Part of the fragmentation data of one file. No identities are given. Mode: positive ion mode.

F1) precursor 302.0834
strong (>30%): 215.051
medium (5-30%): 213.036 175.020 173.004
weak (<5%): 284.295 270.132 266.280 266.247 217.066 216.054 189.035 185.117 174.010 161.132 146.989 117.070 96.973 72.082 60.044

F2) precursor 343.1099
strong (>30%): 215.051
medium (5-30%): 261.056 217.067 213.035 137.964 85.028
weak (<5%): 285.204 258.091 258.068 230.062 216.054 214.078 214.037 175.018 173.003

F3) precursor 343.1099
strong (>30%): 215.051
medium (5-30%): 261.056 258.092 217.067 213.036 85.029
weak (<5%): 216.055 215.020 183.174 175.021 173.003 137.965 117.069 93.975 60.081 51.940

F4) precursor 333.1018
strong (>30%): 218.074 216.058 127.979 97.969
medium (5-30%): 202.042 176.028
weak (<5%): 258.070 254.866 253.070 239.053 226.119 225.203 224.052 219.077 217.063 214.078 210.879 203.049 200.997 199.110 192.179 180.101 175.990 174.013 164.872 163.993 149.132 128.980 128.963 123.081 121.065 98.971 95.972 86.953 56.942 43.018

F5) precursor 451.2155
strong (>30%): 451.215 245.084 201.094
weak (<5%): 434.272 419.285 419.095 408.074 403.113 378.979 371.136 364.064 293.175 286.138 254.988 246.087 245.280 240.205 221.140 204.884 202.096 199.080 198.069 197.068 195.045 185.067 173.869 173.126 162.976 161.135 157.032 74.096 56.964 40.969

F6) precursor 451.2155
strong (>30%): 451.215 245.084
medium (5-30%): 201.095
weak (<5%): 434.084 433.203 418.989 377.979 368.788 356.919 281.191 246.085 231.135 228.893 215.073 202.097 199.080 197.063 181.069 172.862 167.104 157.082 157.030 141.069 72.960 54.985

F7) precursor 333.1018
strong (>30%): 218.074 216.059 176.028 127.979 97.969
medium (5-30%): 214.082 202.042 174.010
weak (<5%): 288.961 275.148 262.063 259.098 229.094 226.907 217.059 214.043 209.130 199.114 181.059 173.096 166.893 164.871 163.990 161.130 159.118 145.100 141.068 128.966 98.970 96.938 86.953 83.086 83.048 71.049 56.943 51.940

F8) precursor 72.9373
strong (>30%): 72.937 55.935
medium (5-30%): 56.965 45.034
weak (<5%): 55.056 44.998 44.051 41.038

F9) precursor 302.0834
strong (>30%): 215.050
medium (5-30%): 213.035 173.003
weak (<5%): 284.123 283.877 270.135 256.112 241.101 221.186 217.063 216.051 215.264 215.009 189.036 185.119 182.071 176.021 175.020 174.011 165.874 161.133 135.081 126.944 124.084 117.069 109.101 104.103 99.078 97.101 95.084 85.101 60.043 44.020

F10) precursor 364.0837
strong (>30%): 281.046 279.067
medium (5-30%): 282.049 274.065 261.056 237.055 235.076 233.059 223.003 219.044 179.015
weak (<5%): 331.181 306.046 305.044 304.057 303.004 302.082 277.050 262.995 236.083 233.024 231.045 228.052 224.008 220.048 219.984 205.123 192.994 178.977 177.034 150.986 138.000 134.987 123.081 101.058 99.078

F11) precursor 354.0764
strong (>30%): 278.059 250.063
medium (5-30%): 292.075 264.098 234.068 232.053 224.049 221.995 194.002 178.004 151.992 133.982 71.085
weak (<5%): 281.046 262.066 252.080 251.065 248.012 236.010 233.055 207.008 193.116 188.024 178.041 177.972 175.992 171.009 168.023 166.005 163.991 163.074 154.004 153.969 149.977 85.064 85.029

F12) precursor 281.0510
strong (>30%): 219.046
medium (5-30%): 245.222 220.046 185.011 182.994 176.996 164.997 162.985 149.003 148.972 136.991 134.988 134.972 122.989 120.973 114.945 109.102 109.065
weak (<5%): 236.133 219.017 217.917 209.943 206.972 180.981 167.001 160.086 156.978 147.998 145.100 135.980 122.972 121.066 112.989 98.974 96.974 91.056

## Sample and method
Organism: Homo sapiens
MS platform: 6545 Q-TOF LC/MS
Study: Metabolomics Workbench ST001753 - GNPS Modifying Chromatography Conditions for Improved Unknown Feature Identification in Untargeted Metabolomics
